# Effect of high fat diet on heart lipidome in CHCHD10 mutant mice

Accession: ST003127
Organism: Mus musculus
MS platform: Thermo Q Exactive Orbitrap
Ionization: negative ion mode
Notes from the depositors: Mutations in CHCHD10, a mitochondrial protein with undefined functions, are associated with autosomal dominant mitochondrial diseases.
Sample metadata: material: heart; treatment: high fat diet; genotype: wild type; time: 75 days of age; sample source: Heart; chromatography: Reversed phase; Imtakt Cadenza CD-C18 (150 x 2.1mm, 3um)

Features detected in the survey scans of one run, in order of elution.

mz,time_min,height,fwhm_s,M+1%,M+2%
634.8809,15.72,8.4e4,25,54,41
248.9214,15.72,8.2e4,27,-,-
312.1717,15.72,7.8e4,22,-,-
235.9256,15.72,6.3e4,20,-,-
1237.6965,15.72,5.4e4,11,69,-
922.4785,15.72,5.2e4,5,-,-
843.5097,15.74,3.3e5,11,43,12
838.5189,15.74,3.2e5,12,-,-
1526.0177,15.74,1.3e5,8,102,55
1539.0351,15.74,1.2e5,9,101,68
811.4988,15.74,9.8e4,11,-,-
914.4569,15.74,7.9e4,13,-,-
1561.0167,15.74,7.3e4,6,71,-
784.5487,15.74,6.8e4,9,-,-
971.5765,15.74,5.7e4,16,-,-
902.5912,15.76,5.3e5,13,45,16
847.4858,15.76,4.4e5,12,63,16
231.9314,15.76,3.1e5,96,-,-
892.4654,15.76,2.1e5,12,42,47
1517.0555,15.76,2.0e5,9,104,51
860.4921,15.76,1.9e5,12,38,9
825.5038,15.76,1.8e5,12,31,-
820.4668,15.76,1.7e5,8,39,25
846.4692,15.76,1.6e5,11,-,-
809.5174,15.76,1.5e5,14,-,-
1508.0890,15.76,9.4e4,9,142,83
326.1872,15.76,7.5e4,23,-,-
1530.0691,15.76,7.2e4,8,113,-
1548.0025,15.76,6.8e4,7,98,-
362.8748,15.76,5.3e4,14,-,-
340.2025,15.76,5.3e4,25,-,-
821.5285,15.78,3.2e5,13,43,-
837.4917,15.78,1.5e5,13,-,-
966.4706,15.78,9.8e4,7,62,-
950.5836,15.78,9.7e4,9,61,-
859.4852,15.78,9.3e4,11,-,-
688.4582,15.78,6.6e4,9,-,-
916.4714,15.78,6.1e4,12,-,-
899.5581,15.78,5.3e4,5,-,-
826.5005,15.78,5.3e4,9,-,-
983.4579,15.78,5.2e4,11,-,-
839.5206,15.80,1.2e5,6,-,-
791.4987,15.80,9.9e4,12,50,-
911.4970,15.80,8.8e4,11,44,-
905.4803,15.80,7.6e4,11,-,-
872.4879,15.80,7.0e4,7,-,-
795.5575,15.82,1.8e5,8,-,-
842.4946,15.82,8.4e4,12,-,-
893.5660,15.84,5.5e5,8,52,12
856.5098,15.84,2.8e5,9,64,35
1012.5487,15.84,1.9e5,7,60,-
802.5467,15.84,1.8e5,13,35,-
961.5505,15.84,1.6e5,7,-,-
890.5526,15.84,1.4e5,9,62,-
873.4993,15.84,1.3e5,10,47,-
928.5456,15.84,1.1e5,7,48,-
1585.1169,15.84,9.8e4,7,86,68
768.5383,15.84,8.4e4,8,69,-
1029.5376,15.84,8.0e4,5,-,-
924.4985,15.84,7.6e4,6,-,-
864.5757,15.84,7.0e4,9,70,-
1080.5381,15.84,5.7e4,5,-,-
732.5632,15.84,5.7e4,8,-,-
879.5852,15.86,4.6e5,9,22,-
778.5688,15.86,3.4e5,9,38,-
866.5463,15.86,2.6e5,8,-,-
820.5509,15.86,1.2e5,8,-,-
1221.7461,15.86,1.1e5,9,87,-
960.5350,15.86,1.0e5,8,-,-
1006.5318,15.86,8.7e4,8,-,-
834.5289,15.88,3.2e5,12,52,14
1054.5208,15.88,9.5e4,6,-,-
924.5593,15.88,7.4e4,8,-,-
1581.0814,15.88,5.8e4,8,-,-
986.5348,15.90,3.9e5,8,50,24
935.5311,15.90,3.4e5,16,46,20
1594.0827,15.90,1.6e5,10,82,39
1568.0663,15.90,1.2e5,6,118,-
782.5329,15.90,9.0e4,9,-,-
999.4957,15.90,8.3e4,6,-,-
1048.5045,15.90,8.1e4,5,-,-
736.4926,15.92,3.0e5,13,46,-
775.5401,15.92,1.7e5,5,-,-
797.5345,15.93,3.2e5,13,56,-
806.5348,15.93,2.1e5,12,70,-
1559.1018,15.93,1.8e5,13,113,-
1466.9709,15.93,1.5e5,137,-,-
1570.0751,15.93,1.4e5,10,-,-
1002.5497,15.93,1.2e5,8,-,-
810.5276,15.93,1.2e5,22,-,-
980.5161,15.95,4.2e5,26,65,-
965.5416,15.95,1.5e5,7,-,-
293.1757,15.99,4.1e5,74,-,-
212.8932,15.99,3.9e5,14,-,-
1206.7560,15.99,2.9e5,10,51,-
747.5649,15.99,2.2e5,9,-,-
852.2297,15.99,1.8e5,9,-,-
850.6932,16.01,4.3e5,13,-,-
849.9044,16.01,4.2e5,15,63,-
834.5649,16.01,3.4e5,9,-,-
894.5859,16.01,2.3e5,6,-,-
212.5195,16.01,2.3e5,14,-,-
998.4895,16.01,2.1e5,9,-,-
212.6473,16.01,1.3e5,7,-,-
1000.4892,16.01,1.2e5,10,-,-
559.4727,16.01,9.0e4,44,-,-
902.5310,16.03,4.8e5,24,-,-
791.4848,16.03,9.9e4,13,-,-
213.1442,16.03,6.7e4,13,-,-
851.2165,16.05,4.4e5,13,-,-
760.4919,16.05,4.0e5,9,45,-
847.5335,16.05,3.2e5,10,-,-
855.5753,16.07,2.8e5,16,-,-
691.0005,16.07,2.7e5,36,-,-
733.5026,16.07,2.0e5,11,-,-
934.5225,16.09,4.7e5,25,-,-
814.5610,16.09,4.2e5,15,-,-
1055.5406,16.09,1.6e5,17,-,-
991.6393,16.09,1.6e5,21,-,-
964.5404,16.09,1.6e5,24,-,-
212.7679,16.09,1.3e5,16,-,-
743.5560,16.13,5.4e5,13,26,-
1544.0666,16.15,2.9e5,8,84,-
812.5233,16.16,3.3e5,20,63,-
894.5515,16.16,2.5e5,7,53,-
859.5338,16.18,3.2e5,12,-,-
1037.4949,16.18,9.8e4,14,83,97
904.5362,16.18,9.6e4,6,-,-
866.5462,16.20,3.2e5,14,-,-
887.5569,16.20,2.2e5,16,-,-
799.5488,16.20,2.1e5,10,-,-
808.5359,16.20,1.9e5,12,-,-
1012.5496,16.20,1.4e5,13,61,-
874.5574,16.20,1.1e5,23,-,-
870.5572,16.20,1.0e5,13,-,-
1571.0886,16.20,8.7e4,7,-,-
893.5661,16.22,5.8e5,12,38,23
880.5881,16.22,1.8e5,14,-,-
694.4817,16.22,1.7e5,10,-,-
695.4647,16.22,1.2e5,12,-,-
801.5500,16.22,1.1e5,8,-,-
890.5543,16.22,1.0e5,7,-,-
1007.5373,16.22,7.6e4,6,-,-
690.0050,16.22,7.6e4,6,-,-
806.4953,16.24,2.5e5,9,53,-
936.5365,16.24,2.1e5,8,-,-
908.5194,16.24,1.3e5,16,-,-
1002.5065,16.24,8.7e4,6,-,-
1045.5234,16.24,7.9e4,7,-,-
977.5379,16.26,4.6e5,12,64,29
986.5346,16.26,4.0e5,13,47,14
1576.0736,16.26,2.9e5,8,96,62
691.9999,16.26,2.3e5,30,-,-
712.4926,16.26,2.1e5,13,53,-
844.5486,16.26,1.9e5,13,58,-
961.5495,16.26,1.4e5,7,47,-
906.4867,16.26,1.0e5,9,-,-
960.5367,16.26,1.0e5,8,-,-
1048.5058,16.26,8.1e4,5,-,-
741.5179,16.26,8.1e4,5,-,-
922.5668,16.26,7.7e4,7,-,-
854.4824,16.26,6.1e4,8,-,-
724.4926,16.26,5.5e4,8,-,-
297.2429,16.26,5.4e4,15,-,-
838.5002,16.28,5.5e5,9,58,-
839.5434,16.28,2.4e5,10,-,-
855.4908,16.28,1.5e5,8,-,-
822.5658,16.28,1.3e5,9,-,-
1006.5322,16.28,1.1e5,10,-,-
1003.5179,16.28,9.3e4,5,-,-
900.4715,16.28,7.3e4,5,-,-
833.5109,16.28,6.7e4,8,-,-
970.5177,16.28,6.5e4,9,-,-
928.6061,16.28,6.2e4,9,-,-
1205.7521,16.30,3.1e5,10,82,22
559.4724,16.30,1.2e5,21,-,-
236.1047,16.30,1.2e5,22,-,-
294.1783,16.30,7.7e4,15,-,-
823.4853,16.30,6.3e4,7,-,-
326.1871,16.30,6.3e4,8,-,-
952.5288,16.30,5.5e4,7,91,-
347.0389,16.30,5.3e4,15,-,-
1266.9836,16.32,1.1e5,8,-,-
1557.0954,16.32,7.4e4,6,-,-
547.5067,16.32,5.6e4,9,-,-
818.5160,16.34,2.8e5,10,58,-
836.5806,16.34,1.8e5,9,39,-
767.5186,16.34,1.7e5,13,42,-
906.6148,16.34,9.5e4,8,-,-
732.4975,16.34,7.0e4,10,-,-
1553.1258,16.36,5.7e5,9,89,53
799.5378,16.36,3.1e5,9,-,-
1473.0788,16.36,1.7e5,8,104,-
805.5247,16.36,1.5e5,8,-,-
762.5726,16.36,1.2e5,9,-,-
951.5255,16.36,9.2e4,6,-,-
650.9481,16.36,8.9e4,13,-,-
804.5176,16.36,5.9e4,10,-,-
525.4635,16.36,5.6e4,7,-,-
883.5387,16.38,4.5e5,12,51,-
